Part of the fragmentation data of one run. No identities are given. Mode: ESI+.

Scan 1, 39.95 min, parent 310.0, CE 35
strong (>30%): 246.1 267.9 282.0
medium (5-30%): 177.0 202.1 204.0 208.1 209.1 244.1 245.1 247.1
weak (<5%): 211.2 240.0

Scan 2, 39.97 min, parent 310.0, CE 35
strong (>30%): 246.1 267.9 282.0
medium (5-30%): 177.1 202.0 204.1 208.1 209.1 244.0 245.3 247.1
weak (<5%): 175.0

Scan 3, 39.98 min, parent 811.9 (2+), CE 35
strong (>30%): 680.2 680.8 736.8 737.5
medium (5-30%): 666.3 667.1 681.5 723.1 788.4 789.1 793.8 802.3 1165.5 1166.6

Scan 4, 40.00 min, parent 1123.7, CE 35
strong (>30%): 1065.6
medium (5-30%): 994.6 1105.7
weak (<5%): 1037.7 1066.7

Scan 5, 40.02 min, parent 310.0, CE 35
strong (>30%): 246.0 268.0 282.0
medium (5-30%): 177.0 202.0 204.0 208.1 209.1 244.0 245.1 247.1
weak (<5%): 211.1

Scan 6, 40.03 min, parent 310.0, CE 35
strong (>30%): 246.1 267.9 282.0
medium (5-30%): 177.0 202.1 204.0 208.1 209.1 244.1 245.2 247.1
weak (<5%): 210.3 211.2

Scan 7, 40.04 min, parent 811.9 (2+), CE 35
strong (>30%): 680.6 737.0
medium (5-30%): 666.3 680.0 723.1 738.0 788.4 789.1 794.1 802.3 1164.5 1165.6 1166.6 1222.6

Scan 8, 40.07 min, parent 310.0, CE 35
strong (>30%): 246.1 268.0 282.0
medium (5-30%): 177.1 202.1 204.0 208.1 209.1 244.1 245.1 247.2 281.3
weak (<5%): 175.1 267.3

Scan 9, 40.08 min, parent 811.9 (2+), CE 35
strong (>30%): 680.3 736.8 737.5
medium (5-30%): 666.6 681.1 722.9 788.6 793.8 802.2 1066.5 1164.6 1165.6 1166.6 1222.6

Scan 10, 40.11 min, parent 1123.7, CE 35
strong (>30%): 1065.6
medium (5-30%): 994.6 1105.6
weak (<5%): 1037.7 1095.6

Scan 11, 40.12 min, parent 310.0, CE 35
strong (>30%): 246.1 267.9 282.0
medium (5-30%): 177.0 202.0 204.0 209.1 244.1 245.2 247.1
weak (<5%): 208.1 211.1

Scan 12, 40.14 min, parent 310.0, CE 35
strong (>30%): 246.1 267.9 282.0
medium (5-30%): 177.1 202.0 204.0 209.1 244.1 245.2 247.1
weak (<5%): 175.0 208.1 210.1

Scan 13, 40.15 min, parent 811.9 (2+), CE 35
strong (>30%): 680.3 737.1
medium (5-30%): 666.3 667.1 681.0 723.1 738.0 788.7 793.7 1066.5 1164.6 1165.6 1166.6 1222.6

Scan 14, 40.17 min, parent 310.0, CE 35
strong (>30%): 246.0 267.9 282.0
medium (5-30%): 177.0 202.0 204.1 208.1 209.1 244.0 245.1 247.1
weak (<5%): 240.1

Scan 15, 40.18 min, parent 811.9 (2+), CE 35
strong (>30%): 680.3 736.8 737.6
medium (5-30%): 666.3 681.0 722.9 788.6 793.7 802.2 1066.5 1164.5 1165.5 1166.5 1222.6

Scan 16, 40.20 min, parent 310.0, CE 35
strong (>30%): 246.1 267.9 282.0
medium (5-30%): 177.0 202.0 204.0 209.1 244.1 245.1 247.1
weak (<5%): 208.1 211.1

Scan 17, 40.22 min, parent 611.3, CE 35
strong (>30%): 397.2 398.3 399.2 448.2 449.3 450.3
medium (5-30%): 195.1 196.1 366.2 369.2 436.2 437.2 578.3 579.4

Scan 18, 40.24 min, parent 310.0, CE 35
strong (>30%): 246.1 267.9 282.0
medium (5-30%): 177.1 202.0 204.1 209.1 244.0 245.3 247.1
weak (<5%): 208.1

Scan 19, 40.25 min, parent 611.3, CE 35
strong (>30%): 397.3 398.3 399.3 448.2 449.2 450.2
medium (5-30%): 195.1 196.1 366.2 368.3 369.2 437.2 578.3 579.3

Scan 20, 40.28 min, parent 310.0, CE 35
strong (>30%): 246.1 267.9 282.0
medium (5-30%): 177.1 202.0 204.0 209.1 244.1 245.2 247.1
weak (<5%): 208.1

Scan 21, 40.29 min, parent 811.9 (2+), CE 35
strong (>30%): 680.3 681.0 736.8 737.5
medium (5-30%): 666.6 722.8 723.5 788.3 789.1 793.7 802.2 1164.5 1165.6 1166.6

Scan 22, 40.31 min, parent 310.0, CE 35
strong (>30%): 246.1 267.9 282.0
medium (5-30%): 177.1 202.0 204.0 209.2 244.0 245.1 247.0
weak (<5%): 175.1 208.1 211.1

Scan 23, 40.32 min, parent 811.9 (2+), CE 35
strong (>30%): 680.3 737.0
medium (5-30%): 666.3 681.0 723.0 738.0 788.6 793.8 802.2 1066.5 1164.5 1165.6 1166.6 1222.6

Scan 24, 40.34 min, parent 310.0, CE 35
strong (>30%): 246.1 268.0 282.0
medium (5-30%): 177.0 202.0 204.1 209.1 244.1 245.2 247.1
weak (<5%): 208.1

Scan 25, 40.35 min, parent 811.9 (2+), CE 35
strong (>30%): 680.3 736.8 737.5
medium (5-30%): 666.3 667.0 681.0 723.1 788.7 793.8 802.2 1066.5 1164.6 1165.6 1166.6

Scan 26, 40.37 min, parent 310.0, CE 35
strong (>30%): 244.1 246.1 268.0 282.0
medium (5-30%): 177.1 202.1 204.0 208.1 209.1 245.2 247.1
weak (<5%): 211.1

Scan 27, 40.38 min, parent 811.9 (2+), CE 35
strong (>30%): 680.3 681.0 736.8 737.5
medium (5-30%): 666.3 722.9 723.6 788.4 789.0 793.7 1066.5 1164.6 1165.6 1166.5

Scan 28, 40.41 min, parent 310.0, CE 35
strong (>30%): 246.1 267.9 282.0
medium (5-30%): 177.0 202.0 204.1 208.1 209.1 244.1 245.2 247.1

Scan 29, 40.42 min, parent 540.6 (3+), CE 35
strong (>30%): 736.7
medium (5-30%): 429.4 472.7 482.8 491.4 505.9 509.8 523.3
weak (<5%): 327.2 497.6 582.8 680.6

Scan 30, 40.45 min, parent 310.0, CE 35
strong (>30%): 246.1 267.9 282.0
medium (5-30%): 177.0 202.0 204.0 244.0 245.2 247.2
weak (<5%): 174.9 208.1 209.1 211.1

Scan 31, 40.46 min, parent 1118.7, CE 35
strong (>30%): 788.3 839.8 877.6 939.6 946.6 1013.0 1032.2 1034.4 1037.2 1082.5 1086.4 1100.0 1101.7
medium (5-30%): 404.9

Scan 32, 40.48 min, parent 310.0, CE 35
strong (>30%): 246.0 267.9 282.0
medium (5-30%): 177.0 202.0 204.0 209.1 244.1 245.2 247.1
weak (<5%): 175.0 208.1 211.1 225.1

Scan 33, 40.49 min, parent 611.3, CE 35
strong (>30%): 397.2 398.3 399.3 448.2 449.2 450.2
medium (5-30%): 195.0 366.2 367.2 369.2 437.2 438.2 578.2 579.3

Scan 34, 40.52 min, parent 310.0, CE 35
strong (>30%): 244.1 246.0 268.0 282.0
medium (5-30%): 177.1 202.0 204.0 209.1 245.3 247.1
weak (<5%): 180.2 208.1 210.1

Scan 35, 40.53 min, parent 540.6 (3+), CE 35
strong (>30%): 523.4 736.4
medium (5-30%): 327.1 394.5 428.2 440.3 456.6 472.2 473.1 482.7 483.8 509.5 522.6 531.4

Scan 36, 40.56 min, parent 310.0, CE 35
strong (>30%): 244.1 246.1 267.9 282.0
medium (5-30%): 177.0 202.0 204.0 208.1 209.1 245.1 247.1 281.4
weak (<5%): 175.0 211.1

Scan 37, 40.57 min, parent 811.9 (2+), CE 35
strong (>30%): 680.3 681.0 736.8 737.5
medium (5-30%): 666.2 666.9 723.1 788.4 789.1 793.7 802.2 1165.5 1166.5 1222.6

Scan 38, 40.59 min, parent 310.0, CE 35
strong (>30%): 246.1 268.0 282.0
medium (5-30%): 177.1 202.0 204.1 209.1 244.0 245.2 247.1
weak (<5%): 175.0 208.0 211.1 240.0

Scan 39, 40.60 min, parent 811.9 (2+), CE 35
strong (>30%): 680.3 737.1
medium (5-30%): 666.3 667.1 681.0 722.8 723.6 738.0 788.3 789.0 794.0 1164.7 1165.6 1166.6

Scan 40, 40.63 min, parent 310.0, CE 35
strong (>30%): 246.1 268.0 282.0
medium (5-30%): 202.0 204.0 209.2 244.1 245.2 247.1
weak (<5%): 177.0 208.2

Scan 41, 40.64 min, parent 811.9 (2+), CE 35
strong (>30%): 680.3 737.0
medium (5-30%): 666.6 681.0 723.0 738.0 788.4 789.1 793.7 802.3 1164.5 1165.5 1166.6 1222.6

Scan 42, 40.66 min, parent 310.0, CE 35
strong (>30%): 246.1 267.9 282.0
medium (5-30%): 177.0 202.0 204.0 209.1 244.0 245.2 247.2
weak (<5%): 208.1

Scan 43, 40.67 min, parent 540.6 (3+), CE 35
strong (>30%): 327.1 472.7 483.1 522.0 523.2 531.9 736.3
medium (5-30%): 259.0 407.4 418.2 497.0 504.2 505.9 568.9

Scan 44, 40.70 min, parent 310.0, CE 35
strong (>30%): 244.1 246.1 267.9 282.0
medium (5-30%): 177.0 202.0 204.0 208.1 209.1 245.1 247.1
weak (<5%): 175.1

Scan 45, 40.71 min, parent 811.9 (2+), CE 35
strong (>30%): 680.5 736.8 737.5
medium (5-30%): 666.3 667.0 722.9 723.6 788.4 789.1 793.8 1066.5 1164.5 1165.5 1166.6

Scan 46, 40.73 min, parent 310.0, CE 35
strong (>30%): 246.1 267.9 282.0
medium (5-30%): 177.0 202.0 204.0 208.1 209.1 244.1 245.2 247.1

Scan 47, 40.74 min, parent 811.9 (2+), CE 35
strong (>30%): 680.3 736.8 737.5
medium (5-30%): 666.3 680.9 722.9 788.4 789.0 793.7 802.3 1066.5 1165.6 1166.6 1222.6

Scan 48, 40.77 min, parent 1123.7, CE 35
strong (>30%): 1065.6
medium (5-30%): 994.6 1105.6
weak (<5%): 1037.6 1066.7 1095.7

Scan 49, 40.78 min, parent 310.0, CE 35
strong (>30%): 244.1 246.0 267.9 282.0
medium (5-30%): 177.1 202.1 204.0 209.2 247.1
weak (<5%): 208.1 210.1 211.1 240.0 245.1

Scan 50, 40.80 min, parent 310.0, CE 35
strong (>30%): 244.0 246.1 268.0 282.0
medium (5-30%): 202.0 204.0 209.1 245.2 247.2
weak (<5%): 177.1 208.0 240.0

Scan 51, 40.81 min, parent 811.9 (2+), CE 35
strong (>30%): 680.3 737.0
medium (5-30%): 666.3 681.0 722.8 723.5 738.0 788.6 793.8 802.2 1164.5 1165.5 1166.5 1222.6

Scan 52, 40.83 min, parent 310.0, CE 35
strong (>30%): 246.1 267.9 282.0
medium (5-30%): 177.0 202.0 204.0 208.1 209.1 244.0 245.2 247.1
weak (<5%): 175.0 210.1

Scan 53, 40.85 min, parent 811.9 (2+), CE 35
strong (>30%): 680.3 736.8 737.5
medium (5-30%): 666.3 681.1 722.9 788.6 793.8 802.2 1066.5 1164.6 1165.6 1166.6 1222.6

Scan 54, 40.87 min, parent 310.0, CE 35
strong (>30%): 244.0 246.1 267.9 282.0
medium (5-30%): 177.0 202.0 204.0 208.1 209.1 245.2 247.1

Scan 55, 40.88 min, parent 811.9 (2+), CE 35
strong (>30%): 680.3 736.8 737.5
medium (5-30%): 666.3 667.1 681.0 722.9 788.6 793.7 802.2 1066.5 1164.6 1165.6 1166.5

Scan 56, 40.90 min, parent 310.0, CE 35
strong (>30%): 246.1 268.0 282.0
medium (5-30%): 177.1 202.0 204.0 209.2 244.1 245.2 247.1
weak (<5%): 208.1

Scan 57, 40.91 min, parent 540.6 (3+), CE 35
strong (>30%): 327.3 523.2 736.3
medium (5-30%): 429.3 473.0 481.0 483.1 484.7 509.6 525.6 527.7 529.2 531.0 688.9

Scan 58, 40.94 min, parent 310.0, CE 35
strong (>30%): 246.0 267.9 282.0
medium (5-30%): 177.0 202.1 204.0 209.1 244.0 245.3 247.1
weak (<5%): 208.1 211.1 240.0

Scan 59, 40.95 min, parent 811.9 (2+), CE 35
strong (>30%): 680.3 737.0
medium (5-30%): 666.3 667.0 681.0 723.1 738.0 788.6 793.7 802.3 1066.5 1164.6 1165.5 1166.6

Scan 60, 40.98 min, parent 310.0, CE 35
strong (>30%): 246.0 267.9 282.0
medium (5-30%): 177.0 202.1 204.1 209.1 244.0 245.2 247.1
weak (<5%): 208.1 210.1 211.0 240.1

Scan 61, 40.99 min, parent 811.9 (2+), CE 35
strong (>30%): 680.2 681.0 736.8 737.5
medium (5-30%): 666.2 667.0 723.0 788.4 789.0 794.1 802.3 1165.6 1166.6 1222.6

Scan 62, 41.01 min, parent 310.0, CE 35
strong (>30%): 244.1 246.0 267.9 282.0
medium (5-30%): 177.1 202.1 204.0 208.0 209.2 245.2 247.1
weak (<5%): 175.0 211.1

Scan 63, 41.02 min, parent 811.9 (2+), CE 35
strong (>30%): 680.2 681.0 736.8 737.5 788.7
medium (5-30%): 666.2 667.0 722.8 723.5 802.2 1066.5 1164.5 1165.6 1166.6

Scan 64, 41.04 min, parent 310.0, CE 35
strong (>30%): 246.1 267.9 282.0
medium (5-30%): 177.0 202.0 204.0 208.1 209.1 244.1 245.2 247.1
weak (<5%): 211.1

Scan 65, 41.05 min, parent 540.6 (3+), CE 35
strong (>30%): 523.2 736.4
medium (5-30%): 327.0 379.0 420.2 426.3 429.5 467.5 480.7 483.2 495.1 531.1 532.5 872.5

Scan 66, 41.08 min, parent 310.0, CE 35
strong (>30%): 246.0 268.0 282.0
medium (5-30%): 177.1 202.1 204.1 209.1 244.0 245.2 247.1
weak (<5%): 208.1

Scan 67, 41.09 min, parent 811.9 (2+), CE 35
strong (>30%): 680.3 736.8 737.5
medium (5-30%): 666.3 681.0 722.9 723.6 788.6 793.8 802.2 1164.5 1165.6 1166.5 1222.6

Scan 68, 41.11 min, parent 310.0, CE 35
strong (>30%): 246.1 267.9 282.0
medium (5-30%): 177.0 202.0 204.0 209.1 244.1 245.1 247.1
weak (<5%): 175.1 208.1

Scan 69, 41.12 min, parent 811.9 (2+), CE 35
strong (>30%): 680.2 681.0 736.8 737.5
medium (5-30%): 666.2 667.0 723.1 788.4 789.2 793.8 802.3 1066.5 1165.6 1166.5

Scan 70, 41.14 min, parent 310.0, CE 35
strong (>30%): 246.1 267.9 282.0
medium (5-30%): 202.0 204.1 208.1 209.1 244.1 245.1 247.1
weak (<5%): 175.0 177.0 210.1

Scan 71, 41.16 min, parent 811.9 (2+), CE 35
strong (>30%): 680.3 736.8 737.5
medium (5-30%): 666.4 681.1 723.0 788.6 793.8 802.2 1066.5 1164.6 1165.5 1166.5 1222.6

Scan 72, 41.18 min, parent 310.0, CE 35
strong (>30%): 246.1 267.9 282.0
medium (5-30%): 177.0 202.0 204.0 209.1 244.1 245.2 247.1
weak (<5%): 208.1 239.9

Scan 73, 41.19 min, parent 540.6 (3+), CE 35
strong (>30%): 483.0 523.2 736.4
medium (5-30%): 406.0 429.3 435.3 472.8 484.4 491.1 509.4 519.7 529.7 735.5 808.4

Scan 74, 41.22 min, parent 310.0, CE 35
strong (>30%): 244.0 246.1 267.9 282.0
medium (5-30%): 177.1 202.1 204.0 209.1 245.2 247.1
weak (<5%): 208.1 240.0

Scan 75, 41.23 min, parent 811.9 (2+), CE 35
strong (>30%): 680.3 736.8 737.5
medium (5-30%): 666.3 680.9 723.1 788.6 794.0 802.2 1066.5 1164.6 1165.5 1166.5 1222.6

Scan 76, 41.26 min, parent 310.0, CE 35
strong (>30%): 246.1 267.9 282.0
medium (5-30%): 177.0 201.9 204.0 209.1 244.1 245.1 247.1
weak (<5%): 175.0 208.1

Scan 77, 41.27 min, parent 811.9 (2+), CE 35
strong (>30%): 680.5 736.8 737.5
medium (5-30%): 666.3 722.8 723.5 788.6 794.1 802.5 1066.5 1164.6 1165.6 1166.6 1222.6

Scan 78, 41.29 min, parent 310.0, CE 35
strong (>30%): 246.0 267.9 282.0
medium (5-30%): 177.1 202.0 204.0 208.1 209.1 244.1 245.3 247.1
weak (<5%): 175.0 210.1 211.1

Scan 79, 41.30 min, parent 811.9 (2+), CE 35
strong (>30%): 680.2 680.9 736.8 737.5
medium (5-30%): 666.3 667.0 722.8 723.5 788.3 789.0 793.6 1165.5 1166.6 1222.6

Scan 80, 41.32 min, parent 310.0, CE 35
strong (>30%): 246.1 267.9 282.0
medium (5-30%): 177.1 202.0 204.0 208.1 209.1 244.1 245.2 247.1
weak (<5%): 175.0 211.1 240.0

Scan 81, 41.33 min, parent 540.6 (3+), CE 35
strong (>30%): 482.7 523.4 736.5
medium (5-30%): 327.3 391.2 396.2 429.4 483.5 505.6 510.9 519.6 522.5 525.7 532.5

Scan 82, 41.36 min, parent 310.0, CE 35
strong (>30%): 246.1 268.0 282.0
medium (5-30%): 177.0 202.0 204.0 244.1 245.3 247.1
weak (<5%): 208.1 209.1 239.9

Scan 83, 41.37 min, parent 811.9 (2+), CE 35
strong (>30%): 680.3 736.8 737.5
medium (5-30%): 666.3 681.0 722.8 723.6 788.4 789.1 793.8 802.3 1164.5 1165.5 1166.6

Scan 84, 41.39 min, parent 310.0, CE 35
strong (>30%): 246.1 267.9 282.0
medium (5-30%): 177.0 202.0 204.1 208.1 209.1 244.1 245.2 247.1
weak (<5%): 211.1

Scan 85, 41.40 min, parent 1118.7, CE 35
strong (>30%): 714.6 778.8 781.7 789.4 908.5 921.7 956.4 957.6 1033.9 1047.7 1086.3 1100.3
medium (5-30%): 811.4 971.5

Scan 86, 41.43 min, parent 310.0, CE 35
strong (>30%): 246.1 268.0 282.0
medium (5-30%): 177.1 202.0 204.0 209.1 244.1 245.2 247.2
weak (<5%): 208.1 210.1 211.1 240.0

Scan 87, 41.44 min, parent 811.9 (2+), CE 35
strong (>30%): 680.3 737.0
medium (5-30%): 666.2 681.0 722.8 723.5 738.0 788.4 789.0 793.7 802.2 1164.6 1165.6 1166.5

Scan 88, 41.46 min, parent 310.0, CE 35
strong (>30%): 246.1 267.9 282.0
medium (5-30%): 177.0 202.0 204.0 209.1 244.0 245.2 247.1
weak (<5%): 208.1 239.9

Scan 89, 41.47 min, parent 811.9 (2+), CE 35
strong (>30%): 680.3 681.1 736.8 737.5
medium (5-30%): 666.2 723.0 788.4 789.0 793.7 802.2 1066.5 1164.6 1165.6 1166.6

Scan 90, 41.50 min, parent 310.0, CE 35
strong (>30%): 246.1 267.9 282.0
medium (5-30%): 177.1 202.0 204.0 208.1 209.1 244.1 245.2 247.0
weak (<5%): 210.0 211.1

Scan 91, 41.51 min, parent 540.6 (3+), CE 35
strong (>30%): 482.6 523.2 736.6
medium (5-30%): 327.3 361.3 429.4 464.2 472.7 481.4 522.3 523.9 525.4 531.1 680.1

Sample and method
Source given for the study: Hevea brasiliensis
Mass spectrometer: LTQ-FT (Thermo Fisher Scientific)
Run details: tissue: leaf; isolate: KDRI2022_MSR1_SSP002; organism: Hevea brasiliensis
Project: Hevea brasiliensis leaf metabolite analysis
